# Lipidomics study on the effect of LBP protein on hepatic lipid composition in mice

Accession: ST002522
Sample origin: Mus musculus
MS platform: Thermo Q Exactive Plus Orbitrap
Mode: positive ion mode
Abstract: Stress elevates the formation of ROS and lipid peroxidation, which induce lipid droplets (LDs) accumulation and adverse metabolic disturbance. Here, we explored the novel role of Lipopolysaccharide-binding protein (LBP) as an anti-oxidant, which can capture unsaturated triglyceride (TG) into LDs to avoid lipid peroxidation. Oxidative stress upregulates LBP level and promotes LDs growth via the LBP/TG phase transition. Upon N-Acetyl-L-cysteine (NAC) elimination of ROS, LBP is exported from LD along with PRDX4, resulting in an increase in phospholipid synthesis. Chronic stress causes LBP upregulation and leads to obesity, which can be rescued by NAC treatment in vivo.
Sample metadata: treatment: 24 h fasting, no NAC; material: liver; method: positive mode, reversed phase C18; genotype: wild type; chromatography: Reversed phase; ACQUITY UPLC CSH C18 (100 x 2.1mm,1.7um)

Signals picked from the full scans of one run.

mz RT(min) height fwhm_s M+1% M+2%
621.4270 6.50 6.0e5 7 40 -
752.5215 6.53 1.7e6 10 44 11
778.5369 6.55 6.9e6 7 46 11
800.5190 6.55 8.7e5 7 47 -
862.5581 6.55 8.1e5 7 52 -
854.5539 6.55 5.4e5 14 42 -
607.4114 6.57 7.5e5 7 43 -
450.4297 6.62 1.9e6 7 35 4
495.4877 6.62 1.4e6 7 38 -
472.4118 6.62 1.2e6 7 26 -
551.5501 6.62 5.8e5 7 44 -
888.5731 6.64 9.1e5 8 52 21
701.4774 6.64 7.0e5 7 56 -
476.4451 6.66 5.2e5 7 - -
726.5295 6.71 6.9e6 7 44 -
653.4408 6.71 5.2e6 7 49 9
711.4934 6.71 3.2e6 7 41 9
697.4777 6.71 3.1e6 7 - -
900.5577 6.71 1.5e6 8 43 15
675.4224 6.71 1.4e6 7 45 13
691.3965 6.71 1.0e6 7 45 -
836.5420 6.71 7.3e5 8 54 -
623.5029 6.71 5.7e5 7 41 -
556.5288 6.73 2.1e6 7 40 7
814.5575 6.73 1.6e6 8 47 -
632.4794 6.73 9.1e5 5 41 -
778.5370 6.80 4.4e6 10 51 14
800.5195 6.80 7.3e5 8 48 -
802.5936 6.80 6.1e5 8 44 14
655.4908 6.82 6.4e5 15 35 -
930.8439 6.82 5.3e5 70 50 -
838.5577 6.85 7.8e6 8 55 17
828.5523 6.85 7.6e6 15 51 -
798.5632 6.85 3.7e6 11 49 23
339.2887 6.85 2.1e6 8 23 -
385.2729 6.85 1.7e6 8 25 -
821.5302 6.85 1.6e6 5 - -
850.5348 6.85 1.3e6 10 47 -
843.5126 6.85 1.2e6 8 39 -
447.3461 6.85 1.2e6 26 29 -
